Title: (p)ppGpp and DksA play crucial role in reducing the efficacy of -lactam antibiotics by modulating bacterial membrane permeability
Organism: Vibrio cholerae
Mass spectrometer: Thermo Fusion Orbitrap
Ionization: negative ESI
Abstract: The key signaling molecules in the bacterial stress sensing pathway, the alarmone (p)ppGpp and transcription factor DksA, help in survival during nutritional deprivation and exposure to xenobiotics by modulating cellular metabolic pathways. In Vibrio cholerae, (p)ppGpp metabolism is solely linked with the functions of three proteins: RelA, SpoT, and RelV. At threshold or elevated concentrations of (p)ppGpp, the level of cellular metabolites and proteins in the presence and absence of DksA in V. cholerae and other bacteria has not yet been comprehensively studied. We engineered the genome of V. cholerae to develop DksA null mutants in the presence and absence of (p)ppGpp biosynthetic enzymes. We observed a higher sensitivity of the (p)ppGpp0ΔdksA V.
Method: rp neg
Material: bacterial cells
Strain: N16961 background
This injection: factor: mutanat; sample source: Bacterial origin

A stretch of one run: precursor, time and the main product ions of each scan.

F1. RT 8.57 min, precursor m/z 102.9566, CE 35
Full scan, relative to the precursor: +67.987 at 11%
55.0312(871) 74.0509(999) 75.3826(934) 90.2487(923) 91.8427(942)

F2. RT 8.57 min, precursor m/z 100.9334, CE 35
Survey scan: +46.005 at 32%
50.8061(960) 57.6190(920) 68.5955(904) 69.1899(838) 76.9358(999)

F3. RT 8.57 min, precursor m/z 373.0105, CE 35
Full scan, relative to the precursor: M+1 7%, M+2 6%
61.9880(87) 101.9893(42) 104.9158(43) 174.9557(110) 178.9921(99) 228.9890(999) 248.9953(776) 269.0013(367) 289.0086(131) 292.9851(59) 353.8691(56)

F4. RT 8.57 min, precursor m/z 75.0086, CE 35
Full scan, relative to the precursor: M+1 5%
55.0876(277) 60.9203(292) 69.1300(292) 69.5289(339) 75.0082(999)

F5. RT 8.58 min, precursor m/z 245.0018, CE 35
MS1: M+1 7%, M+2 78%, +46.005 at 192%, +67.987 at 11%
61.9880(295) 68.9954(227) 71.9449(175) 120.0529(166) 180.9893(999) 183.2213(140) 204.9893(913) 224.9952(351)

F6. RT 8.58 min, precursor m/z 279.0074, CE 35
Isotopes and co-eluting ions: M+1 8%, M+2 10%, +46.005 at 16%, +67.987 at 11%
57.9592(148) 60.0408(152) 68.9954(908) 104.9954(365) 112.9853(906) 145.0079(999) 178.9595(159) 209.0037(356) 262.1832(163)

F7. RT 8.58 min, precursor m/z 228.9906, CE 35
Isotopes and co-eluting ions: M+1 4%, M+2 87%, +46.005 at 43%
59.9369(160) 68.9954(384) 92.9275(517) 92.9954(999) 108.9900(359) 112.9851(750) 121.0419(154) 132.9807(182) 136.9647(172) 141.0733(153) 142.9922(237) 208.9841(387)

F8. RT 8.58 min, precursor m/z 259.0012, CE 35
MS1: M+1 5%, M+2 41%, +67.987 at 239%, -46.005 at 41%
54.0503(78) 58.9583(67) 61.9879(328) 73.9873(76) 102.9484(454) 140.0939(72) 146.9384(350) 149.9840(98) 149.9909(113) 154.9923(652) 174.9985(999) 191.9460(103) 243.1473(87) 245.8485(77)

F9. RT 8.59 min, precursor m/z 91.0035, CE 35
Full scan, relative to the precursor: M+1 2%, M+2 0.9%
52.2414(999) 54.4381(922) 56.0903(936) 57.6370(797) 59.3808(795) 61.9412(803) 63.0269(845) 63.8413(873) 74.1585(842) 77.5201(778) 78.3501(923) 80.2628(772) 83.9651(802) 84.5004(869) 87.1433(761)

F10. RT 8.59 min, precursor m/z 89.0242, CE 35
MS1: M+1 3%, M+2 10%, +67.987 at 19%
87.0741(185) 87.4730(187) 89.0242(999)

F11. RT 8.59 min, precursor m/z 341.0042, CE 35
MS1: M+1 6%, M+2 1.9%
61.9881(166) 79.0678(33) 80.0406(29) 86.9854(28) 119.9458(33) 136.9167(28) 146.9654(52) 162.9997(32) 166.9924(57) 214.9928(33) 216.9891(999) 232.9840(46) 236.9954(754) 252.9908(28) 257.0016(80) 277.0085(41) 280.9848(65)

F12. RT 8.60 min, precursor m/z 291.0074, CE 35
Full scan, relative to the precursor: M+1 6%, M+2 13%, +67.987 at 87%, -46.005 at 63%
66.0106(59) 116.9956(329) 164.9966(82) 166.9922(560) 186.9985(999) 188.1536(75) 196.2320(74) 207.0049(362) 230.9883(116) 284.3370(75)

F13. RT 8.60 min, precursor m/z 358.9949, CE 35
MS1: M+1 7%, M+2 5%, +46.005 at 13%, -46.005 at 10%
62.0871(45) 92.9952(106) 124.8456(40) 137.0233(42) 204.9884(46) 236.9311(40) 254.9861(999) 274.9925(155) 334.6732(48) 353.2628(42)

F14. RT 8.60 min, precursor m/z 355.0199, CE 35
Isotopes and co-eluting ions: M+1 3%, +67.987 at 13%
59.9565(83) 61.9879(102) 71.9394(90) 88.9749(79) 92.9954(200) 116.9953(76) 150.9470(118) 182.9865(91) 190.9922(770) 204.9889(746) 210.9986(999) 218.9818(113) 231.0047(897) 242.9851(126) 248.9793(107) 251.0111(342) 255.9229(81) 270.9810(240) 271.0168(125) 299.8505(89)

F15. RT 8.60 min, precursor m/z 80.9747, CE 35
50.7025(999) 55.0504(968) 74.0811(837)

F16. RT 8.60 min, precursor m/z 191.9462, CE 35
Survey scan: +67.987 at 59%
61.8279(84) 61.9880(999) 65.2572(78) 89.7584(75) 139.7700(95) 163.9508(87) 185.3248(78)

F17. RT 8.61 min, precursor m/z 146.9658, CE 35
61.9881(999)

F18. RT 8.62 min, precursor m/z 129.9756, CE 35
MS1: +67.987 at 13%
61.9881(999)

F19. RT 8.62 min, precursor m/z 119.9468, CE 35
50.6376(38) 52.6710(40) 61.9881(999) 62.8816(40) 83.0271(36) 116.0761(50)

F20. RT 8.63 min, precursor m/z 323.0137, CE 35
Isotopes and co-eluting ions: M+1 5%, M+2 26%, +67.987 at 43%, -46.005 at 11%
61.9881(666) 92.9952(356) 102.9561(159) 119.9468(687) 126.0768(103) 128.9956(101) 129.9754(166) 168.0626(106) 172.1278(107) 178.9923(999) 192.9888(904) 198.9986(733) 214.9934(174) 219.0043(643) 230.9859(111) 239.0107(210) 245.9233(121) 248.8417(114) 258.9808(132) 262.9946(111) 282.9818(125)

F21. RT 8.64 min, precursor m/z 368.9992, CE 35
61.9880(278) 93.0303(115) 136.9321(178) 146.9608(127) 164.9270(775) 174.9556(203) 178.9921(426) 185.0016(202) 192.9890(155) 194.9870(175) 198.9988(237) 205.0079(311) 210.0529(118) 216.9889(486) 225.0143(255) 244.9840(999) 245.0205(156) 264.9908(699) 284.9972(216) 286.0815(119) 300.6855(110) 328.9849(146)

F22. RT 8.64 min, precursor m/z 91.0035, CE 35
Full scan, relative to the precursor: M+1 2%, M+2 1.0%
55.6473(999) 68.1700(976)

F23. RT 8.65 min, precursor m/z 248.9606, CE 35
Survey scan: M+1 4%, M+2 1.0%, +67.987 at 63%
92.9193(33) 112.9853(999) 113.0739(23) 136.1147(23) 136.9094(37) 143.8234(23) 233.7904(26) 235.2182(23)

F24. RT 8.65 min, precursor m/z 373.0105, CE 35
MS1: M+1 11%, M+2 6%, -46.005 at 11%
61.9879(83) 108.1004(33) 146.9606(43) 162.8872(36) 174.9558(120) 178.9922(68) 198.9982(54) 209.0781(35) 228.9891(999) 246.9997(44) 248.9955(826) 269.0017(323) 289.0080(99) 301.1690(34) 304.9142(41) 312.9922(59)

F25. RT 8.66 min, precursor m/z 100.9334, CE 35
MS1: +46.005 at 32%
52.9442(829) 71.9357(954) 80.7443(927) 81.7565(999) 97.3706(852) 99.1106(876)

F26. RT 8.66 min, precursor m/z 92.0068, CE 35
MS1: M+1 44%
50.5515(921) 57.4304(962) 59.4091(999) 61.1888(899) 65.8078(875)

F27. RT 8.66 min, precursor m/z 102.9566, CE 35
71.6323(995) 93.4833(855) 100.0587(999)

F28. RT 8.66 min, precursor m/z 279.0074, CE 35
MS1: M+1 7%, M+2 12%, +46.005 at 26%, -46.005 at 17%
58.9645(59) 60.9075(50) 68.9955(808) 73.9440(59) 92.9952(60) 104.9952(74) 112.9853(999) 125.0016(62) 125.1534(67) 145.0080(339) 229.0364(65)

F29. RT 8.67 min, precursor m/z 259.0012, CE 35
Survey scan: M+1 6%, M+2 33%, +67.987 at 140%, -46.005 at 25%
61.9879(387) 66.0365(106) 94.9271(103) 100.9329(94) 102.9484(771) 107.0996(99) 142.8426(102) 146.9382(335) 152.8563(99) 154.9923(975) 174.9985(999) 192.9889(166)

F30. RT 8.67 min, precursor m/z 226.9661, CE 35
64.0805(79) 70.9985(123) 86.9934(110) 92.9953(463) 102.9881(375) 116.9953(100) 130.9832(999) 133.9107(88) 140.8912(91) 142.9921(410) 147.8457(78) 155.0999(82) 158.9781(394) 162.9982(172) 166.9930(168) 186.9984(287) 216.0198(92)

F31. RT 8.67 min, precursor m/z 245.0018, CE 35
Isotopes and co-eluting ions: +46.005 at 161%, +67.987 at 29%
61.9879(391) 68.9954(230) 117.8867(191) 119.9465(195) 149.9901(248) 150.0040(221) 150.0108(258) 180.9891(999) 187.0444(196) 203.9742(216) 204.9892(753)

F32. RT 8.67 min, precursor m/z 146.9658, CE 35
61.9881(999)

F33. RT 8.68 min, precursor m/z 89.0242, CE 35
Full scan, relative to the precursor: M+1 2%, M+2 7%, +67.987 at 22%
78.9126(181) 89.0240(999)

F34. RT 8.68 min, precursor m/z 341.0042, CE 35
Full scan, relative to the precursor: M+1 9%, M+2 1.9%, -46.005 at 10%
54.0520(26) 61.9881(196) 88.9415(25) 101.0634(26) 122.1357(25) 146.9658(60) 166.9733(25) 166.9922(49) 216.9891(999) 230.9863(32) 232.9844(55) 236.9954(716) 257.0018(150) 260.9796(33) 280.9857(77)

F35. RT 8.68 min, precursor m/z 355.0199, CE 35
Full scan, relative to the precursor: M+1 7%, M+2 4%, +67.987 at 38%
61.9880(193) 65.9062(72) 86.0607(76) 92.9955(92) 106.8955(86) 108.0179(69) 140.9954(88) 150.9465(103) 154.9744(81) 154.9920(149) 190.9925(464) 204.9893(609) 210.9984(999) 224.9944(80) 231.0049(832) 248.9795(104) 251.0107(262) 254.9873(80) 265.2720(107) 270.9803(243) 271.0169(108) 288.9924(105) 302.6788(71) 344.0164(74)

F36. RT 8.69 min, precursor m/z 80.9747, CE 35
59.9039(828) 59.9944(779) 61.4837(916) 63.8253(913) 72.5708(828) 77.2281(999) 79.0136(831)

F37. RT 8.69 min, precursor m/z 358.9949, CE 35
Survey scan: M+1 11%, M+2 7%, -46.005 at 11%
61.9878(32) 63.0011(22) 68.9862(18) 82.9399(20) 87.0513(18) 92.9954(114) 123.9390(25) 146.9649(21) 168.2205(20) 170.9871(42) 204.9891(40) 213.0834(24) 232.9839(48) 250.7445(26) 254.9860(999) 262.3177(21) 274.9920(114) 294.9978(53)

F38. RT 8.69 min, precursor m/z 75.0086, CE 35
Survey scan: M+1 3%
51.4965(332) 57.3566(321) 75.0083(999)

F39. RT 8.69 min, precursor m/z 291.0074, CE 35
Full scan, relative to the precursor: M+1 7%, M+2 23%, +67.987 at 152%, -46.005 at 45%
61.9880(84) 86.0451(95) 92.9952(134) 113.0745(82) 116.9951(351) 122.1167(97) 166.9922(707) 180.9888(274) 186.9984(999) 207.0047(340) 213.0787(88) 213.1387(88) 230.9882(174)

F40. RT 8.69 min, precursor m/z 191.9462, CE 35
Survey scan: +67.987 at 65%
56.9052(85) 61.9881(999) 71.9229(80) 80.8963(79) 83.8665(76)

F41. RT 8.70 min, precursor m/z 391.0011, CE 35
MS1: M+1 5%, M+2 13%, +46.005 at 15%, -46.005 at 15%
51.0307(47) 61.9880(194) 87.0091(37) 102.9565(72) 103.0770(38) 115.0343(36) 119.9467(219) 129.9753(85) 170.0125(42) 187.0006(34) 216.9890(413) 220.9849(43) 244.9845(52) 252.0679(38) 266.9859(999) 286.9923(379) 306.9985(119)

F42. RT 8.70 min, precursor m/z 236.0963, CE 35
51.9360(126) 61.9879(206) 79.9569(431) 101.9406(999) 102.9485(259) 145.9303(414) 194.7822(139)

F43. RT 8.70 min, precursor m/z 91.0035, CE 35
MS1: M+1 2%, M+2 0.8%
52.7615(999) 63.0170(885) 66.7252(864) 67.0321(908) 69.8613(821) 71.3107(818) 72.5327(778) 75.7514(937) 79.6278(737)

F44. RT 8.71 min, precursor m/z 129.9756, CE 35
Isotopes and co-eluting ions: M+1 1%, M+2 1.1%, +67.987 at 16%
61.9881(999)

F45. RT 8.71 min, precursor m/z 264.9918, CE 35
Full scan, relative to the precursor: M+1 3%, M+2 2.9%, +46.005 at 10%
61.9880(109) 68.9954(999) 74.0147(12) 80.9953(13) 96.9596(34) 112.9852(827) 129.9753(30) 130.9922(78) 144.9912(30) 170.9053(13) 194.9890(16) 202.9174(12) 219.8454(28)

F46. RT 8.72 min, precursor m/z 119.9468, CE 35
55.4618(35) 57.4083(37) 61.9881(999) 67.5203(39) 77.3071(37) 85.5604(37)

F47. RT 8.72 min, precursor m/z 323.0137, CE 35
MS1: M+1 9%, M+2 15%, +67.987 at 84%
53.0378(88) 61.9881(683) 73.0404(89) 92.9954(103) 102.0999(95) 102.9564(185) 105.1298(90) 119.9466(509) 129.9756(121) 130.0627(100) 130.9920(327) 131.0754(81) 133.1049(85) 178.9921(780) 192.9890(999) 194.9872(95) 197.7705(82) 198.9983(769) 208.8235(88) 214.9936(122) 216.9886(118) 219.0044(671) 239.0108(263) 242.9884(126) 257.0567(99) 268.8972(89) 282.9804(105)

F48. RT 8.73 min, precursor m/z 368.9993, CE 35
50.9203(135) 54.9398(131) 60.0061(125) 61.9879(307) 87.0318(135) 112.9850(190) 136.9319(309) 142.0618(129) 146.9604(205) 154.1774(138) 164.9269(985) 174.9557(237) 178.9919(708) 185.0018(247) 194.9875(176) 198.9980(163) 205.0078(456) 216.9888(920) 225.0142(379) 236.9951(171) 242.9877(145) 244.9844(999) 245.0199(166) 264.9900(974) 282.9823(137) 284.9966(401) 305.0021(163) 342.6956(150)

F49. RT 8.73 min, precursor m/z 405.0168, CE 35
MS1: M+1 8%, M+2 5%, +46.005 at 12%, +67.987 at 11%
52.8986(45) 61.9879(203) 177.9119(58) 231.0052(66) 232.9846(59) 240.9893(999) 241.9937(58) 254.9863(104) 260.9952(680) 261.9981(73) 271.3293(49) 281.0021(518) 282.9819(56) 283.9352(57) 301.0077(220) 321.0139(82) 344.9977(72) 395.3846(68)

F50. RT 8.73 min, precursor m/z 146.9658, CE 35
61.9881(999)

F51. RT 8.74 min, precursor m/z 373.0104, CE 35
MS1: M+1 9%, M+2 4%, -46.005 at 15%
61.9880(67) 146.9605(79) 174.9553(80) 178.8117(28) 178.9920(100) 198.9986(73) 204.9886(37) 226.9928(32) 228.9890(999) 248.9953(917) 269.0019(380) 272.9799(41) 289.0078(96) 299.2074(37) 336.8107(32)
